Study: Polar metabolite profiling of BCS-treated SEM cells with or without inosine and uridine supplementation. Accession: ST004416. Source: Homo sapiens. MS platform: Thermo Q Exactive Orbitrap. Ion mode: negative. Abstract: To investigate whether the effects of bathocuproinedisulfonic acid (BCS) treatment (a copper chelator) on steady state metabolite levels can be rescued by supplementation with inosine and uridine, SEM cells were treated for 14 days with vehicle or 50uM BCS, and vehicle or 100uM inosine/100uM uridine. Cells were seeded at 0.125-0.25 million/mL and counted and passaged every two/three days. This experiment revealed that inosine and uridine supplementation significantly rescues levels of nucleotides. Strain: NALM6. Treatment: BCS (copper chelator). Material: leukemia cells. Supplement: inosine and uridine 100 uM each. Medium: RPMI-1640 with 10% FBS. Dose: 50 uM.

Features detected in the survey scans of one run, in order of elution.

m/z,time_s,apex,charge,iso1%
471.032,143,2.4e5,-,-
863.570,143,2.0e5,-,-
623.981,144,6.7e5,-,-
207.013,144,4.2e5,-,-
176.036,144,3.0e5,-,-
165.068,145,1.7e6,-,-
161.037,145,1.6e6,1,16
192.013,145,1.5e6,-,-
141.984,145,8.5e5,-,-
274.002,145,7.4e5,-,-
848.606,145,7.2e5,-,-
201.973,145,7.0e5,-,-
206.005,145,5.6e5,-,-
126.997,145,5.1e5,-,-
260.530,145,3.5e5,-,-
560.993,145,3.2e5,-,-
625.978,145,3.2e5,-,-
894.591,145,3.0e5,-,-
185.083,145,3.0e5,-,-
475.111,145,2.6e5,-,-
394.006,145,2.5e5,-,-
852.580,145,2.4e5,-,-
201.114,145,2.3e5,-,-
135.972,145,1.9e5,-,-
136.055,145,1.9e5,-,-
71.889,145,1.8e5,-,-
133.013,145,1.7e5,-,-
125.989,147,1.4e6,-,-
277.029,147,1.2e6,-,-
149.037,147,9.6e5,-,-
279.992,147,7.6e5,-,-
127.986,147,4.9e5,-,-
200.130,147,4.1e5,-,-
241.120,147,3.7e5,-,-
108.004,147,3.1e5,-,-
133.042,147,2.7e5,-,-
153.024,147,2.7e5,-,-
806.559,147,2.5e5,-,-
232.024,147,2.5e5,-,-
197.083,147,2.3e5,-,-
740.526,147,2.1e5,-,-
721.158,147,1.5e5,-,-
199.976,148,1.8e6,-,-
663.055,148,4.2e5,-,-
194.046,148,3.1e5,-,-
143.981,148,3.0e5,-,-
751.552,148,2.9e5,-,-
236.039,148,2.6e5,-,-
112.042,148,1.3e5,-,-
192.068,149,6.6e5,-,-
154.016,149,4.5e5,-,-
122.026,149,3.4e5,-,-
105.020,149,2.4e5,-,-
520.072,149,2.3e5,-,-
74.025,149,1.6e5,-,-
536.505,149,1.6e5,-,-
191.021,150,2.0e5,-,-
228.205,150,1.7e5,-,-
259.012,150,1.7e5,-,-
121.001,151,1.6e6,-,-
260.028,151,8.8e5,-,-
177.032,151,4.9e5,-,-
110.026,151,3.5e5,-,-
137.026,151,3.3e5,-,-
199.135,151,1.7e5,-,-
149.999,152,4.9e5,-,-
187.062,152,3.5e5,-,-
213.965,152,2.8e5,-,-
101.061,152,2.8e5,-,-
243.124,152,2.3e5,-,-
159.104,152,1.9e5,-,-
86.025,152,1.6e5,-,-
241.085,152,1.5e5,-,-
125.062,152,1.2e5,-,-
182.988,153,4.8e5,-,-
96.970,153,3.2e5,-,-
171.067,153,2.9e5,-,-
763.208,153,2.1e5,-,-
269.139,153,2.0e5,-,-
381.981,155,1.4e6,1,15
226.009,155,2.6e5,-,-
536.095,155,2.3e5,-,-
143.073,155,2.2e5,-,-
112.990,155,2.0e5,-,-
805.987,155,1.5e5,-,-
123.058,155,1.4e5,-,-
165.998,155,1.1e5,-,-
519.068,156,8.9e5,-,-
71.890,156,2.6e5,-,-
256.155,156,2.2e5,-,-
93.034,156,1.6e5,-,-
827.566,156,1.3e5,-,-
379.039,157,4.1e5,-,-
211.098,157,3.2e5,-,-
774.542,157,1.5e5,-,-
158.083,157,1.4e5,-,-
221.155,157,1.3e5,-,-
242.020,157,1.1e5,-,-
153.947,157,9.2e4,-,-
186.114,158,9.9e5,-,-
170.003,158,4.8e5,-,-
310.003,158,3.7e5,-,-
152.037,158,1.7e5,-,-
762.513,158,1.5e5,-,-
190.055,159,1.7e6,1,9
364.061,159,6.6e5,-,-
446.971,159,5.9e5,-,-
178.052,159,4.1e5,-,-
147.058,159,3.4e5,-,-
229.145,159,3.1e5,-,-
804.580,159,2.0e5,-,-
840.544,159,1.3e5,-,-
397.947,160,9.3e5,-,-
150.003,160,6.2e5,-,-
115.041,160,4.6e5,-,-
145.016,160,2.4e5,-,-
365.993,160,2.3e5,-,-
184.992,160,1.9e5,-,-
244.046,160,1.7e5,-,-
226.109,160,1.4e5,-,-
863.570,162,1.7e5,-,-
149.002,162,1.5e5,-,-
94.995,162,1.3e5,-,-
215.093,162,1.2e5,-,-
739.513,162,1.2e5,-,-
734.009,163,6.7e5,1,30
161.990,163,4.5e5,-,-
339.029,163,3.0e5,-,-
169.009,163,3.0e5,-,-
172.000,163,1.6e5,-,-
229.036,163,1.5e5,-,-
122.004,163,1.4e5,-,-
91.022,164,9.8e5,-,-
322.980,164,2.7e5,-,-
219.042,164,2.6e5,-,-
228.023,164,2.6e5,-,-
398.951,164,1.7e5,-,-
399.943,164,1.7e5,-,-
366.970,165,1.8e6,-,-
149.999,165,6.9e5,-,-
150.991,165,3.7e5,-,-
413.942,165,2.8e5,-,-
157.052,165,1.4e5,-,-
126.021,165,1.3e5,-,-
158.128,165,9.9e4,-,-
121.031,166,1.5e6,-,-
353.049,166,1.0e6,1,22
85.029,166,1.4e5,-,-
201.982,166,1.0e5,-,-
364.990,167,1.2e6,-,-
176.040,167,4.0e5,-,-
181.992,167,3.3e5,-,-
183.013,167,2.2e5,-,-
872.604,167,2.1e5,-,-
113.026,167,2.1e5,-,-
227.104,167,1.6e5,-,-
368.966,167,1.5e5,-,-
99.020,167,1.5e5,-,-
337.331,167,9.0e4,-,-
442.932,168,2.6e5,-,-
85.004,168,2.6e5,-,-
96.977,168,1.9e5,-,-
224.978,168,1.8e5,-,-
147.021,170,7.6e5,-,-
122.008,170,3.4e5,-,-
426.880,170,2.5e5,-,-
101.025,170,2.5e5,-,-
204.052,170,2.1e5,-,-
447.973,170,1.3e5,-,-
134.049,171,4.1e5,-,-
490.880,171,3.8e5,-,-
462.900,171,3.2e5,-,-
106.996,171,3.1e5,-,-
94.995,171,2.5e5,-,-
111.988,171,1.8e5,-,-
165.021,171,1.6e5,-,-
179.996,172,1.1e6,-,-
83.014,172,9.5e5,-,-
180.989,172,7.4e5,-,-
144.031,172,6.0e5,-,-
166.055,172,4.6e5,-,-
84.009,172,3.3e5,-,-
198.987,172,2.2e5,-,-
114.057,172,1.7e5,-,-
209.057,172,1.5e5,-,-
153.032,173,1.8e5,-,-
256.047,174,3.2e5,-,-
854.886,175,1.5e6,1,37
274.985,175,1.2e6,-,-
819.974,175,4.7e5,-,-
117.057,175,2.3e5,-,-
430.928,176,1.5e6,-,-
340.953,176,1.2e6,-,-
307.112,176,6.7e5,-,-
106.737,176,4.9e5,-,-
186.966,176,2.3e5,-,-
707.144,178,9.5e5,-,-
151.965,178,5.6e5,-,-
114.970,179,1.3e6,-,-
80.965,179,1.3e6,-,-
